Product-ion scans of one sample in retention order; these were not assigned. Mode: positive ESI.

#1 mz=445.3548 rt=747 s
121.1028 : 49
129.0702 : 46
133.1033 : 41
135.1149 : 124
141.1632 : 72
149.0226 : 198
149.1326 : 111
150.0265 : 41
161.1311 : 78
175.0600 : 66
175.1470 : 63
178.0721 : 42
187.1504 : 63
203.1766 : 55
205.0938 : 44
245.2240 : 63
289.1801 : 44
298.2631 : 44
353.3229 : 47
443.2375 : 49
443.3349 : 272
445.3507 : 999

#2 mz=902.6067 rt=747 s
217.0886 : 70
239.1101 : 89
285.1048 : 80
287.1273 : 110
303.1245 : 89
331.1147 : 77
349.1288 : 260
388.1764 : 121
405.1871 : 75
406.1821 : 163
421.2068 : 86
423.1991 : 113
469.3210 : 74
730.4354 : 79
789.4924 : 71
842.5722 : 149
843.5817 : 122
845.5356 : 119
846.5415 : 103
899.5944 : 466
900.5898 : 320
902.5967 : 999

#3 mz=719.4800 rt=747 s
129.1006 : 67
133.0683 : 62
216.2329 : 56
259.1458 : 58
266.0738 : 66
267.0825 : 72
281.1334 : 74
285.1007 : 57
297.2164 : 60
304.1202 : 61
341.1622 : 57
533.2696 : 66
607.3450 : 186
609.3528 : 64
660.4520 : 63
663.3973 : 64
664.4202 : 56
715.5225 : 65
717.4608 : 115
717.5145 : 107
717.6146 : 56
719.4722 : 999

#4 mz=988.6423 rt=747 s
255.2038 : 65
296.1682 : 65
329.1350 : 98
340.1855 : 93
351.1841 : 73
375.1423 : 220
386.1922 : 108
393.1443 : 75
432.1981 : 119
442.9467 : 88
449.2241 : 112
515.3991 : 78
562.2857 : 70
818.5066 : 77
868.5997 : 116
928.5980 : 82
930.6066 : 87
984.6580 : 134
985.6144 : 82
986.6149 : 255
986.9047 : 70
988.6311 : 999

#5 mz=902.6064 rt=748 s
303.1244 : 79
321.1407 : 78
331.1161 : 99
342.1672 : 70
349.1293 : 131
350.1216 : 84
367.1434 : 85
370.1670 : 65
388.1750 : 65
406.1866 : 59
459.3631 : 80
469.3313 : 62
734.4174 : 61
785.5133 : 64
839.5930 : 61
842.5765 : 139
843.5743 : 64
845.5350 : 88
846.5499 : 72
899.5983 : 208
900.5894 : 155
902.5953 : 999

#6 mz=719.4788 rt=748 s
133.1030 : 119
146.1227 : 104
193.0850 : 84
222.0834 : 92
285.0976 : 104
289.1399 : 87
348.1419 : 126
349.1483 : 102
533.2725 : 108
605.4016 : 94
607.3467 : 144
609.3654 : 88
621.2682 : 125
639.2771 : 80
663.4110 : 97
690.5504 : 73
715.5181 : 91
716.4860 : 78
716.6468 : 125
717.4936 : 103
717.6268 : 72
719.4758 : 999

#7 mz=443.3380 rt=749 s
95.0861 : 148
127.9073 : 109
142.0407 : 100
145.1024 : 99
149.0176 : 162
161.1303 : 139
170.1158 : 118
175.0576 : 143
177.0751 : 129
215.1891 : 118
283.2061 : 99
285.2582 : 137
311.2443 : 104
331.8220 : 104
387.4024 : 123
399.3528 : 109
405.4113 : 196
406.4141 : 116
440.3414 : 120
441.3181 : 470
441.4379 : 104
443.3345 : 999

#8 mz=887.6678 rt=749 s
131.0506 : 78
225.1585 : 73
304.1486 : 81
309.1306 : 99
346.1692 : 123
348.1739 : 84
418.1775 : 81
419.3569 : 90
435.3717 : 76
438.3909 : 81
445.3495 : 85
447.3636 : 89
462.3939 : 101
469.3412 : 84
533.2583 : 79
550.2509 : 101
563.3636 : 84
775.5381 : 181
776.5280 : 97
884.6021 : 79
885.5993 : 124
887.6550 : 999

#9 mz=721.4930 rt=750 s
147.1219 : 87
177.0890 : 74
221.0829 : 98
222.0808 : 69
239.0912 : 117
249.0726 : 117
256.1357 : 64
265.0658 : 67
267.0874 : 269
285.0954 : 104
335.2185 : 85
348.1435 : 112
535.2684 : 119
545.2543 : 117
549.3392 : 66
573.2672 : 64
605.2739 : 151
607.3487 : 178
718.4010 : 67
718.5377 : 66
719.4708 : 668
721.4823 : 999

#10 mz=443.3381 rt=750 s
82.8705 : 133
109.0994 : 126
135.1159 : 217
141.1644 : 96
149.0236 : 100
151.1447 : 154
163.1477 : 177
175.0596 : 114
189.1666 : 105
195.0889 : 105
203.1852 : 108
205.1012 : 130
207.2078 : 105
217.0996 : 115
244.2207 : 101
306.3255 : 145
387.4014 : 180
406.4168 : 101
440.3934 : 168
441.3162 : 355
441.3824 : 117
443.3330 : 999

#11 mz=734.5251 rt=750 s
146.1184 : 116
228.1001 : 61
253.0742 : 84
255.0705 : 79
306.1736 : 111
348.1645 : 80
376.1653 : 99
445.2856 : 83
492.3351 : 101
493.3390 : 99
551.4917 : 87
562.3758 : 69
622.4001 : 216
673.4547 : 72
730.5770 : 98
731.4097 : 76
731.4669 : 86
731.5128 : 118
732.5015 : 121
732.5978 : 109
732.6512 : 64
734.5148 : 999

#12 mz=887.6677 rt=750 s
145.1073 : 84
175.1245 : 97
240.1464 : 73
307.1136 : 64
348.1776 : 58
392.1662 : 81
443.3398 : 58
445.3561 : 73
447.3554 : 104
449.3630 : 92
459.3568 : 58
469.3551 : 113
553.4036 : 80
673.9938 : 83
775.5282 : 187
825.5842 : 66
883.7288 : 90
884.5989 : 134
884.6453 : 98
885.5646 : 145
885.8835 : 67
887.6591 : 999

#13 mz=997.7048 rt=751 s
253.1953 : 29
299.0573 : 36
300.0590 : 25
335.1439 : 42
335.2249 : 84
336.2137 : 32
346.1378 : 32
357.1241 : 26
395.1560 : 24
398.2031 : 34
423.2704 : 41
444.2082 : 29
509.3565 : 28
533.3864 : 29
685.4651 : 260
686.4667 : 108
687.4674 : 46
688.4818 : 30
993.6040 : 26
993.7407 : 30
994.6104 : 44
997.6942 : 999

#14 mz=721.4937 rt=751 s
146.1149 : 96
221.0811 : 177
240.0924 : 108
247.0567 : 129
249.0758 : 125
267.0862 : 444
305.1411 : 98
348.1405 : 97
459.2154 : 100
545.2549 : 392
549.3359 : 130
550.3454 : 116
573.2488 : 177
605.2753 : 680
606.2751 : 173
607.3402 : 115
609.3510 : 127
661.4625 : 135
717.4841 : 94
718.4896 : 202
719.4730 : 916
721.4832 : 999

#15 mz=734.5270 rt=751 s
146.1208 : 51
226.2489 : 61
233.1581 : 49
244.1765 : 49
253.0752 : 76
290.1855 : 65
323.1034 : 62
331.1843 : 63
376.1746 : 74
395.3326 : 63
397.3546 : 89
432.2306 : 88
462.1753 : 65
492.3256 : 134
563.3668 : 49
567.3200 : 87
622.3939 : 209
730.5991 : 50
731.5012 : 156
732.4998 : 200
732.5639 : 127
734.5203 : 999

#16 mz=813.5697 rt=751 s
146.1196 : 220
231.1036 : 129
277.1095 : 281
283.1290 : 153
305.1039 : 208
305.1590 : 142
323.1106 : 221
361.1619 : 137
362.1614 : 176
389.1918 : 133
418.2544 : 138
518.2661 : 129
601.4165 : 171
702.4056 : 156
704.4284 : 164
731.5575 : 140
753.5394 : 298
756.5460 : 156
759.5007 : 257
810.6771 : 137
811.6345 : 189
813.5595 : 999

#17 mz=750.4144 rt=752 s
195.0027 : 36
207.1420 : 31
275.0777 : 31
279.1365 : 44
340.3599 : 43
376.3289 : 31
409.3398 : 41
411.3645 : 73
561.3907 : 31
626.1699 : 31
693.3422 : 74
695.3397 : 57
709.3815 : 999
710.3859 : 486
710.4904 : 38
711.3783 : 556
712.3799 : 291
713.3790 : 40
746.5215 : 37
747.5219 : 67
748.5037 : 68
748.7452 : 31

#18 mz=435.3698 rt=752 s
95.0855 : 114
107.0852 : 56
109.0996 : 84
111.1167 : 109
121.1022 : 110
123.1158 : 104
135.1161 : 105
137.1305 : 150
149.1341 : 59
151.1494 : 84
157.0989 : 54
163.0546 : 69
163.1451 : 55
175.1492 : 73
177.1653 : 72
179.1813 : 56
217.1976 : 56
340.3604 : 143
343.3380 : 54
432.3375 : 56
433.3501 : 575
435.3652 : 999

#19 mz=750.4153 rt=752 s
146.1191 : 29
147.1148 : 32
195.0048 : 25
340.3613 : 31
341.3608 : 20
409.3462 : 38
411.3644 : 29
469.3649 : 23
631.4216 : 20
693.3483 : 59
694.3617 : 39
696.3492 : 30
706.5186 : 23
709.3817 : 999
710.3828 : 381
711.3820 : 466
712.3809 : 219
713.3840 : 50
714.3999 : 27
747.5128 : 52
747.6144 : 34
748.5143 : 30

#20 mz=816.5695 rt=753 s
259.0983 : 235
265.1061 : 98
270.1537 : 80
277.1085 : 128
278.1109 : 93
287.0910 : 91
305.1027 : 381
323.1133 : 511
324.1163 : 229
362.1585 : 92
643.4015 : 77
644.4160 : 89
647.3782 : 100
703.4373 : 99
704.4288 : 136
756.5443 : 204
757.5415 : 82
759.5060 : 157
760.5087 : 104
813.5582 : 418
814.5547 : 562
816.5605 : 999

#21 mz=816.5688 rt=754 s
259.0954 : 203
277.1087 : 143
283.1190 : 76
287.0910 : 97
293.1719 : 62
305.0997 : 211
306.1011 : 77
316.1566 : 81
323.1110 : 495
362.1597 : 73
379.1791 : 68
647.3788 : 125
699.4712 : 73
703.4359 : 76
704.4343 : 80
707.4133 : 64
756.5401 : 116
759.5034 : 236
760.5026 : 142
813.5601 : 230
814.5574 : 223
816.5584 : 999

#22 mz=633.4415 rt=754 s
119.8725 : 54
146.1203 : 53
149.0652 : 57
173.0827 : 58
213.0685 : 63
241.0591 : 74
409.1847 : 108
410.1883 : 58
446.0536 : 66
518.3485 : 55
521.3054 : 159
522.3148 : 111
523.3168 : 54
535.3947 : 53
616.6061 : 108
617.5995 : 63
630.4545 : 62
630.5024 : 120
630.5758 : 89
631.4391 : 209
631.5853 : 59
633.4340 : 999

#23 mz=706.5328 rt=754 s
157.0961 : 88
234.1439 : 60
260.1297 : 95
288.1240 : 63
306.1349 : 156
307.1420 : 57
316.1177 : 84
324.1453 : 87
353.1423 : 57
370.1519 : 92
418.2579 : 68
438.2829 : 62
464.2600 : 66
482.2741 : 263
483.2819 : 126
594.3926 : 204
595.3990 : 113
702.5057 : 140
702.6660 : 62
703.4992 : 157
704.5103 : 92
706.5254 : 999

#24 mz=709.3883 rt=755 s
146.1159 : 132
262.1429 : 89
279.0871 : 150
280.1535 : 95
306.1320 : 199
307.1328 : 106
323.2956 : 93
324.1404 : 200
326.1652 : 143
352.1437 : 130
371.1518 : 88
392.2726 : 122
413.2492 : 93
436.2708 : 84
482.2749 : 411
483.2815 : 88
594.3990 : 131
595.4012 : 216
706.5245 : 999
706.6461 : 100
707.5277 : 743
707.6129 : 88

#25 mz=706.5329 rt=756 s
146.1168 : 64
199.1062 : 70
235.1002 : 91
306.1326 : 157
307.1374 : 65
308.1491 : 90
324.1465 : 80
335.0929 : 61
352.1367 : 71
370.1548 : 86
418.2584 : 89
436.2705 : 88
438.2850 : 65
482.2732 : 193
483.2813 : 65
548.3912 : 71
594.3984 : 255
595.4014 : 87
702.5128 : 77
703.4938 : 77
704.5240 : 76
706.5226 : 999

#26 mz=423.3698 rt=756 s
95.0894 : 68
99.0034 : 77
109.0988 : 211
110.1049 : 84
111.1173 : 109
122.1048 : 72
123.1160 : 96
149.1333 : 158
203.1791 : 115
217.1958 : 62
235.2446 : 58
246.2009 : 85
281.2163 : 81
420.3656 : 66
421.1521 : 113
421.2036 : 337
421.2642 : 66
421.3478 : 599
421.3918 : 187
423.3644 : 999

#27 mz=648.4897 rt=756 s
146.1150 : 105
147.1158 : 101
190.1240 : 221
217.1260 : 104
226.1251 : 138
244.1239 : 102
245.1190 : 112
286.1416 : 247
287.1402 : 114
291.1120 : 161
304.1516 : 121
322.1577 : 110
332.2204 : 107
378.2288 : 195
385.2177 : 108
407.2240 : 114
424.2289 : 113
490.3546 : 102
630.6120 : 107
645.4872 : 239
646.4665 : 276
648.4810 : 999

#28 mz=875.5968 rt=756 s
146.1180 : 110
226.1196 : 62
243.0964 : 67
372.3800 : 75
435.3709 : 88
456.3504 : 58
460.3658 : 81
503.3984 : 65
534.2764 : 82
591.3957 : 74
592.2612 : 79
592.3585 : 78
593.2786 : 134
594.2650 : 90
871.5817 : 62
872.2899 : 61
872.5796 : 188
872.6890 : 75
873.5770 : 126
873.6768 : 70
873.8613 : 79
875.5856 : 999

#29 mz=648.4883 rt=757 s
147.1178 : 79
161.0820 : 98
188.1031 : 115
189.1348 : 104
190.1227 : 260
207.0960 : 87
217.1231 : 121
242.1148 : 79
245.1220 : 76
258.1491 : 83
286.1445 : 354
287.1463 : 211
304.1544 : 242
322.1654 : 116
350.1613 : 136
378.2285 : 237
379.2326 : 127
406.2273 : 130
407.2324 : 78
645.4807 : 148
645.5929 : 102
648.4808 : 999

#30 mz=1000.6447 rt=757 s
306.1839 : 54
381.1919 : 47
398.1905 : 141
399.2036 : 49
404.2073 : 81
426.1973 : 47
444.2025 : 155
445.2066 : 62
462.2100 : 59
685.4653 : 131
686.4650 : 58
687.4690 : 51
734.4890 : 51
768.4669 : 53
880.5833 : 68
940.6115 : 101
941.6271 : 79
942.6166 : 87
996.6543 : 55
997.6929 : 466
998.6915 : 556
1000.6332 : 999

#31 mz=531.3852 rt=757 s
108.0798 : 95
122.0962 : 196
164.1483 : 91
175.0665 : 83
191.1909 : 87
259.1074 : 97
271.1302 : 79
296.2298 : 84
433.3491 : 146
435.3581 : 117
453.7895 : 146
461.3842 : 106
489.3112 : 83
491.3272 : 134
492.3612 : 86
493.3485 : 152
509.3344 : 90
528.3721 : 94
528.4097 : 91
529.3574 : 141
529.4067 : 142
531.3780 : 999

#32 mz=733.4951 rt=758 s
207.0999 : 53
217.0868 : 40
233.0801 : 62
235.0986 : 75
251.0898 : 30
261.0753 : 28
279.0871 : 136
280.0924 : 36
297.0982 : 51
449.2110 : 33
509.2361 : 24
561.3384 : 70
562.3416 : 40
617.4010 : 44
618.4033 : 22
621.3609 : 89
622.3648 : 53
673.4630 : 132
674.4685 : 60
730.5208 : 62
731.5280 : 34
733.4857 : 999

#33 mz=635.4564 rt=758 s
130.1684 : 24
146.1176 : 23
262.2484 : 33
264.2646 : 30
311.2997 : 27
353.2261 : 31
409.1801 : 26
410.1841 : 24
411.1985 : 35
412.2134 : 27
465.2339 : 23
521.3063 : 68
521.3652 : 27
522.3116 : 39
523.3243 : 114
524.3246 : 38
535.3671 : 25
616.5985 : 63
618.6136 : 30
633.3630 : 29
633.4332 : 369
635.4490 : 999

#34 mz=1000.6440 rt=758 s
289.1425 : 74
380.1797 : 102
398.1988 : 69
404.2160 : 85
413.2295 : 55
416.2112 : 121
441.2363 : 59
444.2018 : 140
445.2126 : 62
446.2006 : 78
462.2118 : 72
541.7963 : 53
685.4584 : 88
880.5859 : 69
940.6082 : 145
941.6433 : 152
942.6300 : 101
943.6365 : 141
996.6992 : 72
997.6891 : 407
998.6953 : 206
1000.6291 : 999

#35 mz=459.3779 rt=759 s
105.0674 : 129
109.0994 : 204
123.1212 : 93
135.1127 : 88
147.1145 : 153
150.0283 : 130
161.1309 : 94
169.2000 : 90
190.0768 : 98
204.1273 : 93
215.0893 : 119
215.1768 : 138
219.2072 : 90
224.1326 : 99
244.1242 : 125
255.1814 : 166
273.1869 : 339
274.2042 : 104
371.2671 : 96
381.4144 : 91
456.4589 : 98
457.3464 : 999

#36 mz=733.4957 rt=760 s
207.1008 : 45
217.0868 : 41
233.0809 : 36
235.0955 : 49
251.0908 : 44
261.0754 : 35
279.0861 : 211
280.0898 : 35
297.0960 : 64
449.2150 : 32
561.3380 : 91
562.3401 : 36
617.3995 : 25
618.4003 : 24
621.3604 : 55
622.3618 : 28
673.4641 : 103
674.4664 : 57
675.4689 : 26
730.5219 : 72
731.5219 : 39
733.4851 : 999

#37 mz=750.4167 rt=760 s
693.3483 : 29
709.3802 : 999
710.3827 : 390
711.3790 : 432
712.3812 : 167
713.3853 : 28
748.5309 : 56

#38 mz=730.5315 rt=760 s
189.0910 : 253
205.0859 : 123
207.1018 : 343
215.0704 : 110
217.0840 : 121
233.0804 : 179
235.0947 : 182
251.0905 : 235
261.0774 : 210
279.0862 : 999
297.0960 : 310
449.2121 : 180
505.2744 : 162
539.3561 : 155
561.3394 : 463
562.3378 : 215
617.4048 : 158
618.3975 : 200
621.3591 : 374
673.4641 : 645
674.4644 : 272
728.5150 : 123

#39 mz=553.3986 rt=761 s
263.1985 : 10
312.1722 : 7
313.1814 : 179
314.1852 : 30
315.1800 : 10
553.3912 : 999

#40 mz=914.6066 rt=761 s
308.1651 : 41
332.1852 : 70
336.1519 : 40
354.1698 : 49
360.1832 : 57
361.1828 : 41
372.1808 : 78
378.1856 : 64
382.1714 : 49
400.1770 : 111
418.1857 : 121
421.2592 : 53
682.4391 : 38
742.4553 : 45
854.5731 : 122
855.5837 : 91
856.5909 : 99
857.5948 : 58
859.5707 : 39
910.6411 : 42
911.6378 : 77
914.5956 : 999

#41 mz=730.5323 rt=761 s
189.0880 : 136
207.1013 : 210
215.0662 : 142
233.0814 : 179
235.0966 : 197
251.0941 : 191
261.0781 : 231
279.0870 : 999
280.0923 : 181
297.0967 : 335
335.1525 : 96
353.1605 : 125
561.3394 : 337
562.3390 : 150
617.4009 : 108
618.3983 : 188
621.3592 : 204
673.4650 : 568
674.4666 : 267
675.4686 : 98
728.5072 : 254
730.5225 : 688

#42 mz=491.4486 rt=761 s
153.0641 : 68
162.1362 : 68
207.1389 : 68
392.3019 : 52
448.3707 : 54
449.3495 : 49
488.3752 : 82
488.4457 : 55
489.3060 : 122
489.3408 : 85
489.4206 : 250
489.4844 : 59
491.4436 : 999

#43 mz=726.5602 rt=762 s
175.1532 : 261
182.0814 : 303
205.0881 : 480
207.1046 : 425
228.0855 : 279
235.0983 : 271
257.0967 : 463
261.0741 : 487
264.2670 : 578
279.0878 : 449
353.1682 : 362
409.2235 : 359
465.2833 : 310
506.2676 : 442
539.3618 : 808
581.3711 : 313
595.4218 : 345
618.4028 : 279
651.4794 : 345
666.5275 : 999
667.5328 : 592
708.5696 : 258

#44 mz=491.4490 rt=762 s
159.1169 : 65
203.1769 : 69
207.1392 : 48
375.3381 : 48
421.1683 : 39
447.3662 : 78
448.3656 : 100
449.3675 : 34
451.2399 : 51
453.3216 : 51
488.3584 : 32
488.3956 : 40
488.9100 : 51
489.3303 : 49
489.4296 : 168
491.4455 : 999

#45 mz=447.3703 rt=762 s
95.0875 : 65
107.0879 : 43
109.1011 : 138
123.1165 : 107
135.1194 : 60
142.1710 : 62
149.0266 : 58
149.1327 : 90
163.1492 : 45
167.0792 : 44
175.1479 : 47
177.0912 : 45
203.1755 : 41
205.1973 : 40
280.3074 : 59
301.2836 : 39
341.3188 : 69
364.2708 : 39
445.2291 : 46
445.3500 : 432
447.3664 : 999

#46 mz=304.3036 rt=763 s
91.0533 : 129
92.0537 : 94
212.2392 : 148
213.2402 : 105
304.3007 : 999

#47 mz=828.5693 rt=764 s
122.0941 : 61
260.1676 : 45
277.1079 : 48
288.1615 : 77
295.1181 : 52
316.1564 : 69
328.1530 : 82
332.1441 : 52
334.1646 : 279
346.1628 : 44
374.1606 : 147
389.1921 : 44
656.4093 : 68
658.4369 : 57
716.4420 : 55
718.4462 : 65
719.4447 : 66
768.5377 : 178
769.5497 : 61
770.5478 : 154
771.5579 : 68
828.5602 : 999

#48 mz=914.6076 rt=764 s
314.1698 : 98
332.1850 : 97
333.1878 : 65
342.1713 : 61
344.1886 : 67
354.1685 : 97
358.1669 : 64
360.1803 : 180
361.1812 : 83
378.1884 : 171
400.1790 : 134
418.1858 : 143
420.2036 : 56
572.3932 : 74
744.4755 : 72
854.5744 : 145
855.5827 : 104
856.5916 : 99
857.5911 : 116
911.6354 : 182
912.6401 : 98
914.5963 : 999

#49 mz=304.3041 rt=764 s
212.2370 : 999
213.2422 : 223
217.1964 : 265
268.0511 : 288
302.1663 : 195

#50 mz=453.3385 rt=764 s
107.0856 : 80
109.1020 : 53
151.1487 : 77
158.9488 : 59
187.0368 : 315
195.1223 : 100
377.3733 : 45
377.4168 : 45
378.3842 : 76
450.3790 : 127
451.3096 : 74
451.3989 : 203
453.3336 : 999

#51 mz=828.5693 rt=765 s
277.1090 : 72
288.1591 : 44
295.1166 : 86
302.1744 : 52
310.1418 : 48
328.1533 : 43
332.1497 : 57
334.1631 : 151
335.1667 : 52
356.1494 : 48
374.1591 : 159
375.1648 : 45
656.4123 : 82
657.4106 : 48
658.4206 : 46
659.4473 : 40
716.4340 : 70
718.4515 : 42
768.5355 : 128
769.5415 : 86
770.5491 : 78
828.5598 : 999

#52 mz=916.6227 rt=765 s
296.1638 : 34
303.1229 : 74
315.1781 : 32
321.1334 : 143
342.1712 : 28
354.1680 : 37
360.1782 : 76
372.1802 : 28
378.1904 : 125
400.1669 : 48
418.1844 : 47
742.4613 : 31
744.4637 : 31
854.5739 : 54
855.5842 : 51
856.5904 : 93
857.5952 : 82
859.5502 : 38
912.6287 : 41
913.6195 : 67
914.5964 : 378
916.6116 : 999

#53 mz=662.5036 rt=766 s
128.1022 : 98
146.1182 : 66
308.1837 : 125
309.1674 : 94
336.1734 : 72
337.1644 : 139
387.3886 : 64
420.3089 : 228
421.2998 : 85
438.2446 : 127
441.3518 : 73
442.3551 : 88
443.7632 : 60
449.2979 : 70
550.3750 : 264
551.3788 : 108
615.4755 : 72
643.4459 : 71
659.4501 : 257
659.4901 : 128
660.4710 : 119
662.4960 : 999

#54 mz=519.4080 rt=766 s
111.1165 : 34
122.0931 : 45
131.0831 : 36
237.1453 : 92
419.3323 : 62
422.3529 : 50
424.3638 : 40
429.0109 : 44
448.3765 : 33
477.3718 : 40
479.3081 : 33
479.3394 : 72
480.3453 : 31
481.3549 : 88
482.3321 : 45
482.3762 : 60
500.3564 : 34
516.3292 : 36
516.4050 : 46
517.3727 : 98
517.4645 : 44
519.4004 : 999

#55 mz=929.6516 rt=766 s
217.1038 : 99
219.1495 : 135
236.1913 : 65
304.1548 : 62
321.1784 : 73
349.1744 : 135
367.1932 : 82
472.3676 : 81
478.4094 : 75
563.3659 : 97
577.3917 : 71
584.3627 : 79
606.3884 : 79
809.5896 : 76
847.6354 : 92
848.6448 : 138
868.6243 : 75
869.6194 : 255
870.6343 : 192
871.6282 : 128
927.6945 : 157
929.6408 : 999

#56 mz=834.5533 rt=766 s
216.1010 : 112
231.1005 : 100
249.1115 : 127
259.0992 : 129
277.1066 : 433
278.1121 : 168
288.1588 : 136
295.1177 : 535
296.1236 : 167
297.1201 : 85
316.1580 : 104
334.1687 : 197
337.1277 : 82
659.4321 : 98
661.3844 : 149
770.5506 : 150
771.5496 : 196
773.5144 : 101
774.5267 : 84
830.5729 : 703
831.5755 : 999
832.5767 : 641

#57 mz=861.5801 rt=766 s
146.1162 : 285
189.1457 : 84
269.1851 : 93
272.1626 : 83
306.1037 : 123
315.0868 : 110
351.1122 : 107
422.9279 : 83
436.3709 : 96
448.2023 : 89
576.3647 : 119
689.4246 : 136
690.4403 : 159
749.4451 : 117
801.5499 : 210
802.5374 : 176
803.5366 : 89
857.5552 : 123
858.5980 : 127
858.7376 : 82
859.5933 : 170
861.5740 : 999

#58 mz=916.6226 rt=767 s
275.1302 : 53
314.1800 : 53
321.1332 : 114
360.1806 : 44
361.1802 : 46
378.1883 : 69
381.1566 : 44
396.1937 : 38
400.1859 : 48
418.1888 : 60
419.1902 : 44
433.2275 : 38
591.2552 : 40
744.4647 : 53
796.5673 : 38
855.5796 : 58
856.5955 : 97
857.5955 : 67
913.5287 : 42
913.6365 : 80
914.5928 : 378
916.6157 : 999

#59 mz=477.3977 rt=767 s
177.0934 : 75
231.2025 : 71
244.1431 : 77
377.2675 : 50
408.1940 : 93
435.3575 : 91
461.4401 : 70
475.3026 : 137
475.3940 : 152
477.3927 : 999

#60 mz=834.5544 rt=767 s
122.0985 : 73
231.1014 : 137
249.1158 : 149
259.1017 : 77
277.1062 : 329
278.1091 : 74
288.1572 : 115
295.1179 : 359
296.1204 : 127
306.1689 : 72
334.1647 : 118
658.4258 : 137
660.4412 : 88
770.5551 : 148
771.5543 : 109
773.5126 : 90
774.5181 : 102
830.5734 : 588
831.5809 : 999
831.6780 : 106
832.5805 : 415
834.5454 : 527

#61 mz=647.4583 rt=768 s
211.0600 : 9
213.0787 : 11
253.0729 : 9
286.1486 : 8
347.1766 : 8
349.1281 : 7
365.1949 : 7
405.1880 : 16
423.2000 : 50
424.2007 : 18
425.2076 : 7
461.2515 : 9
479.2619 : 16
480.2635 : 7
535.3266 : 268
536.3311 : 85
537.3333 : 19
538.3328 : 7
591.3878 : 18
592.3923 : 13
645.4930 : 10
647.4515 : 999

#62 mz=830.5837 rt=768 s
231.0985 : 58
249.1115 : 77
277.1078 : 89
288.1598 : 61
295.1184 : 192
296.1229 : 51
306.1714 : 59
332.1503 : 52
334.1634 : 138
352.1763 : 47
374.1588 : 46
656.4134 : 41
658.4273 : 65
710.5299 : 65
718.4511 : 42
768.5385 : 104
769.5436 : 63
770.5535 : 149
771.5556 : 71
773.5106 : 45
828.5611 : 639
830.5761 : 999

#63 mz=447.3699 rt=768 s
99.0275 : 52
135.1177 : 76
137.1351 : 46
139.0839 : 55
149.1286 : 52
175.0563 : 52
176.1494 : 36
177.1593 : 42
189.1622 : 36
199.1474 : 36
203.1803 : 35
204.1915 : 36
206.1901 : 75
217.1965 : 54
219.1765 : 53
287.2727 : 53
295.2450 : 49
409.3523 : 36
444.3298 : 43
445.3482 : 423
447.3657 : 999

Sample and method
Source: Cyanobacteria
Instrument: maXis
Preparation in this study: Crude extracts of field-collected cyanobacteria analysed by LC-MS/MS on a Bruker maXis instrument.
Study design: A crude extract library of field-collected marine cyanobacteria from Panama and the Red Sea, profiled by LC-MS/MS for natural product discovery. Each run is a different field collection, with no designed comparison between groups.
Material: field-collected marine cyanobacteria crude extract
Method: maXis LC-MS/MS
Study: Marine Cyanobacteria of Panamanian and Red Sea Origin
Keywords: cyanobacteria
Repository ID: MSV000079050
